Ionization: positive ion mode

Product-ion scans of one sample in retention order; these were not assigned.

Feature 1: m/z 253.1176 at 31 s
<pre>
97.0613:89
100.0746:44
112.9884:70
116.0571:50
120.0792:38
121.0186:62
121.0388:48
121.0650:44
126.0228:60
131.0658:52
135.0507:46
138.0643:38
139.0247:48
139.0512:559
147.0682:60
153.0716:40
159.0633:64
161.1333:44
164.0581:40
177.0668:44
182.0426:44
192.0981:50
194.0701:50
195.1211:81
197.0666:62
199.0810:66
210.0878:40
211.0579:42
231.0760:44
232.1507:66
235.0743:409
235.1154:87
236.0748:171
236.1147:52
245.0633:48
253.1149:1000
</pre>

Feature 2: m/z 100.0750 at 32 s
<pre>
82.0637:50
100.0748:1000
</pre>

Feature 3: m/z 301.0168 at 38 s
<pre>
97.0342:82
102.0541:44
123.0770:86
125.0080:46
139.0463:44
154.0880:44
155.0674:75
157.0803:73
158.0462:59
167.1086:50
169.0408:52
169.0658:103
170.0690:121
174.0375:54
181.1087:44
183.0636:54
185.0822:289
186.0900:322
202.9580:61
203.0499:44
204.0320:125
205.1212:50
213.1056:56
221.0593:1000
222.0661:324
223.0502:153
226.9593:46
233.0267:44
238.1380:48
239.0917:75
247.1116:69
267.1117:44
281.0939:50
283.1180:50
292.0168:44
299.1369:182
</pre>

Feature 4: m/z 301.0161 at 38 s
<pre>
181.0836:76
185.0845:73
186.0866:319
201.0633:47
204.0372:95
205.0397:49
221.0582:1000
222.0601:154
223.0519:168
281.1063:44
299.1229:53
301.0159:232
</pre>

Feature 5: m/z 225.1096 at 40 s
<pre>
132.0836:115
137.0991:64
140.0345:37
149.0574:53
153.0470:37
155.0730:62
158.0408:76
163.0991:71
165.0515:44
167.0727:53
167.1067:57
170.0308:57
170.0596:67
178.0098:55
178.0901:69
179.0671:60
180.0643:48
191.1404:48
205.0369:51
206.0739:106
206.1259:44
207.0746:41
209.1037:41
216.0484:71
225.1082:1000
</pre>

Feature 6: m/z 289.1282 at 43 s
<pre>
112.0473:65
115.9675:46
123.0484:96
131.0856:83
132.0914:50
133.0847:35
145.0701:44
146.0950:57
157.0823:257
159.0435:56
167.0460:48
169.0642:61
176.1179:74
180.0412:50
191.0913:52
195.0767:46
200.0270:50
208.0562:43
209.0355:65
212.0727:141
213.0743:94
225.0926:56
229.0682:37
230.0785:280
231.0346:39
231.0811:169
239.0226:37
243.1241:41
248.1464:37
255.0965:69
255.1230:89
259.0629:65
265.0345:48
272.1079:56
273.1396:67
289.1320:1000
</pre>

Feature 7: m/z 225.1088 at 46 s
<pre>
116.0602:60
125.0593:74
136.0798:54
147.1044:60
155.1052:77
159.0404:70
164.1018:70
167.0659:70
168.0750:107
179.0679:64
180.0716:70
184.0584:121
186.9893:60
187.0947:151
201.0319:60
205.1078:81
206.0837:185
207.0530:54
207.1412:84
208.0962:64
209.1064:67
209.1345:74
225.1092:1000
</pre>

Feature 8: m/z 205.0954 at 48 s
<pre>
97.0413:43
118.0640:148
132.0825:53
132.1183:56
143.0744:51
144.0742:56
146.0595:476
159.0904:81
169.0838:177
170.0611:48
187.0833:119
188.0705:1000
189.0754:201
200.0497:43
</pre>

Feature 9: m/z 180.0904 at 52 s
<pre>
81.0713:45
83.0553:55
95.0426:80
124.0493:216
125.0492:57
125.0944:45
126.0996:82
127.0012:51
127.0535:60
143.1010:57
159.0632:47
161.0659:55
162.0451:55
162.0867:175
163.0724:55
165.0647:47
169.0082:49
170.0768:53
171.0861:1000
173.0841:74
180.0904:947
</pre>

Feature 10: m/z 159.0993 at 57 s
<pre>
81.0680:62
83.0850:40
95.0867:60
97.0641:295
99.0435:57
99.0831:86
117.0515:51
123.0818:55
136.0190:43
141.0898:1000
157.1026:50
159.0954:117
</pre>

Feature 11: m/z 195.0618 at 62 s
<pre>
114.9803:42
135.0436:75
137.0527:33
140.0877:51
148.0592:57
149.9607:57
151.0304:36
151.0750:35
172.0587:49
173.0645:31
174.0708:68
179.0813:33
185.0521:49
188.9686:31
195.0645:1000
</pre>

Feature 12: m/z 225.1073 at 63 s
<pre>
85.0573:53
99.0447:88
120.0821:85
138.0945:63
139.0771:65
150.0993:53
158.0471:48
167.1035:45
190.1129:45
191.1384:48
201.0090:68
206.1255:58
207.0838:58
208.0535:88
209.1556:138
225.1081:1000
</pre>

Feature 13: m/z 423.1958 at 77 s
<pre>
117.0920:56
134.0971:60
163.0736:56
185.1266:48
187.0468:44
205.0876:62
221.0873:104
223.0935:1000
224.0924:97
225.0808:128
225.1080:609
226.1040:50
237.1066:43
246.0732:56
253.0467:46
257.0311:83
267.1174:137
278.1322:46
318.0961:54
</pre>

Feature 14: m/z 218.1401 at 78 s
<pre>
99.0458:170
155.1054:56
165.0908:132
166.0951:45
181.0849:72
183.1004:1000
184.1033:112
201.1116:173
218.1370:57
</pre>

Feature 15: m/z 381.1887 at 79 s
<pre>
87.0793:52
124.0423:62
149.0513:151
154.0606:79
181.0810:315
183.0935:151
187.0650:62
189.0461:66
197.1262:79
202.0312:118
205.0811:66
207.1040:79
220.0630:52
223.0888:1000
225.1132:138
226.1127:151
251.1018:85
260.0064:75
264.0819:66
317.0674:66
320.2884:52
</pre>

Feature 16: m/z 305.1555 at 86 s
<pre>
93.0668:68
95.0893:102
99.0859:77
118.0877:54
127.0533:74
137.0593:290
149.0590:60
162.0614:74
165.0549:77
165.1240:80
176.0798:74
181.0809:62
183.0983:62
191.0223:62
191.9523:71
192.0644:54
193.0586:77
201.1246:54
205.0735:60
215.0370:82
215.0766:65
216.1243:77
226.1458:77
226.1678:82
229.0741:105
233.0481:88
239.0675:71
241.0998:82
243.0471:57
258.1110:54
271.1021:54
273.0708:71
286.0645:80
288.0911:71
289.0630:80
305.1595:1000
</pre>

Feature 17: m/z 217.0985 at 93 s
<pre>
84.9625:112
85.0673:47
95.0857:56
97.0245:82
97.0634:85
99.0468:153
100.9880:56
103.0558:76
105.0704:62
123.0069:50
123.0737:71
125.0622:74
126.0615:147
127.1062:124
137.0956:59
139.0772:85
141.0577:59
144.0778:532
145.0830:200
146.0768:79
153.0905:56
165.0900:71
170.1501:53
171.0491:94
183.1017:1000
191.0538:47
193.0020:103
195.0694:94
197.0097:91
199.0288:68
199.1035:129
200.1349:47
201.1089:115
207.0603:112
217.1020:329
</pre>

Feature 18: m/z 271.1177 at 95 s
<pre>
85.0662:41
95.0540:62
109.0621:54
111.0821:47
125.0583:37
133.0486:48
134.0927:43
139.0398:58
153.0698:52
156.0910:39
162.0616:47
168.9927:39
169.0533:93
174.0476:48
175.0743:39
177.0428:54
182.0567:45
186.0946:37
188.1014:48
207.0292:37
209.0970:37
212.0677:97
212.1328:48
217.0340:39
221.0762:52
225.0460:41
226.0492:58
227.0676:64
228.1088:136
236.0626:47
238.0656:58
245.0684:66
253.0891:43
255.1232:39
260.0732:68
271.1193:1000
</pre>

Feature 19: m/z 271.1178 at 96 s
<pre>
85.0296:40
109.1042:45
118.0879:52
129.0711:28
134.0790:43
141.0875:29
147.0814:48
149.0585:48
158.9552:38
158.9784:29
169.0746:57
172.9738:38
173.0701:35
197.0104:31
199.0628:35
201.0512:35
201.0937:38
204.1055:35
205.0406:45
209.0642:54
212.0306:36
212.0945:36
221.0736:36
225.0517:35
226.0957:50
228.1155:100
229.0922:33
229.1151:45
247.0541:50
252.0553:41
253.0754:48
255.1090:36
255.1574:36
268.1156:29
269.1015:62
271.1183:1000
</pre>

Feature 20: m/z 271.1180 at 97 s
<pre>
84.0404:46
95.0747:55
105.0707:55
125.0636:77
137.0560:61
139.0422:50
141.0531:39
142.0766:72
146.0217:55
147.0683:39
156.0378:68
159.0748:59
166.0627:50
172.0599:53
180.0784:59
181.0672:61
197.0134:42
199.0635:48
204.1435:55
209.0751:72
210.1618:70
211.9989:50
212.0747:120
219.1361:57
224.0072:57
226.1551:68
228.1127:168
229.1137:114
235.0561:46
237.0718:42
237.1281:96
242.1184:50
255.0511:50
255.0999:46
259.0409:50
271.1164:1000
</pre>

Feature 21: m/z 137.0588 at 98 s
<pre>
91.0528:105
93.0682:124
118.0724:65
121.0364:59
121.0643:59
123.0217:102
137.0610:1000
</pre>

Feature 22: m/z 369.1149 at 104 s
<pre>
143.1028:112
147.0793:71
155.0684:61
167.0718:75
171.0988:88
174.0001:82
183.1031:85
185.0930:95
187.0754:68
187.1235:68
195.0584:68
207.0492:78
207.1126:82
211.0868:102
217.0332:71
221.0715:82
222.0762:68
224.0732:82
237.1254:58
243.0512:105
251.0785:173
261.0343:167
266.0896:82
287.1093:78
298.1334:116
313.9464:65
321.1241:265
322.1292:71
349.1654:99
350.1742:105
351.1387:99
353.2106:109
367.1224:99
367.1709:102
367.2084:208
369.1179:1000
</pre>

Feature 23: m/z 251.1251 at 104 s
<pre>
95.0474:43
117.0690:58
125.0612:73
138.0901:69
166.1172:41
167.0343:49
191.1040:90
193.0885:66
214.0558:77
217.1199:62
228.1257:66
233.0999:56
233.1517:45
234.1476:73
239.1625:45
251.1269:1000
</pre>

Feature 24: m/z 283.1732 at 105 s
<pre>
85.0669:120
89.0331:116
89.0603:788
90.0645:88
98.0693:84
99.0426:72
103.0399:104
110.0720:84
110.1014:72
113.0259:96
129.0344:120
133.0874:1000
141.0674:92
148.0309:112
167.0697:92
169.0533:80
177.0068:68
177.1190:312
178.1028:76
190.0986:88
195.1228:96
196.1351:108
197.0994:76
201.0343:120
208.1054:68
217.0059:84
219.1435:112
237.0886:120
240.1134:76
245.0635:180
249.1220:168
254.0905:196
265.1549:72
268.1563:108
</pre>

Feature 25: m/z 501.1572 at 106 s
<pre>
83.0221:73
127.0372:57
134.0630:77
137.0592:99
142.0241:46
153.0561:51
181.0730:48
203.0293:108
229.9563:48
242.1530:79
243.0583:48
243.1086:44
251.1248:83
255.1195:99
267.1231:66
270.1000:48
271.1183:73
273.0935:55
283.1512:94
284.0697:44
285.1659:125
289.0553:46
297.1414:44
299.1079:83
299.1457:121
300.1508:68
306.0697:51
312.2207:62
317.1011:73
324.1918:64
329.0586:44
340.9605:46
344.0817:59
373.1354:53
480.2379:73
501.1618:1000
</pre>

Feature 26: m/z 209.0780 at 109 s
<pre>
99.0431:50
109.0603:36
127.9788:38
134.0932:43
141.0208:39
148.1121:36
149.0582:29
149.0910:39
150.1148:43
151.0735:43
153.0902:48
162.0677:27
165.0955:48
165.9982:29
168.1455:29
170.0158:39
173.0594:34
177.0544:46
179.0222:36
184.1208:50
191.1053:57
192.0959:36
209.0765:1000
</pre>

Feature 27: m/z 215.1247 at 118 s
<pre>
83.0883:48
86.0573:37
103.0538:41
111.0791:78
126.0991:56
128.0418:53
139.0540:35
139.0751:90
141.0109:35
150.0607:60
154.1260:49
156.1226:32
159.0508:49
161.0536:63
163.1077:30
164.0759:37
165.0792:32
168.0736:46
170.0525:35
179.0636:39
179.1079:116
181.1223:44
184.0587:42
198.1134:39
198.1551:62
199.1055:41
199.1377:74
212.0901:67
213.0354:44
215.1257:1000
</pre>

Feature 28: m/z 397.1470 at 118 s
<pre>
115.9601:51
156.0343:107
157.0194:67
165.0560:54
167.0703:254
168.0709:54
185.0227:47
185.0731:54
191.0776:60
195.0881:49
197.0448:56
205.0223:47
209.0792:103
211.0977:76
218.0851:56
219.0599:60
233.1215:49
234.0887:176
235.1026:89
237.0973:62
249.0792:51
260.0761:78
262.0605:91
264.0717:47
265.0945:60
303.1201:56
332.1055:54
335.1010:49
336.2526:49
337.1731:228
348.1558:80
363.1658:65
367.1172:67
395.1337:107
395.2109:54
397.1433:1000
</pre>

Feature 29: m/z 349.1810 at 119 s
<pre>
125.0578:26
153.0552:87
154.0564:39
170.0576:23
185.0812:550
186.0852:101
211.0726:49
349.1822:1000
</pre>

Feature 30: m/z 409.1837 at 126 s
<pre>
88.0388:23
121.0397:27
123.0458:24
126.0284:30
134.1006:26
139.0535:27
144.0114:23
153.0577:21
161.0151:26
165.0947:23
199.0658:44
201.0382:35
203.0511:25
209.0841:31
217.0744:33
222.0839:33
241.1364:46
251.1233:45
256.1185:29
259.0833:25
295.0997:23
305.1068:23
306.1033:25
326.1109:22
351.1396:22
357.1909:22
365.1471:31
368.2236:154
369.1057:24
378.1052:30
391.0816:22
391.1912:71
394.1879:30
406.2761:24
407.1418:40
409.1830:1000
</pre>
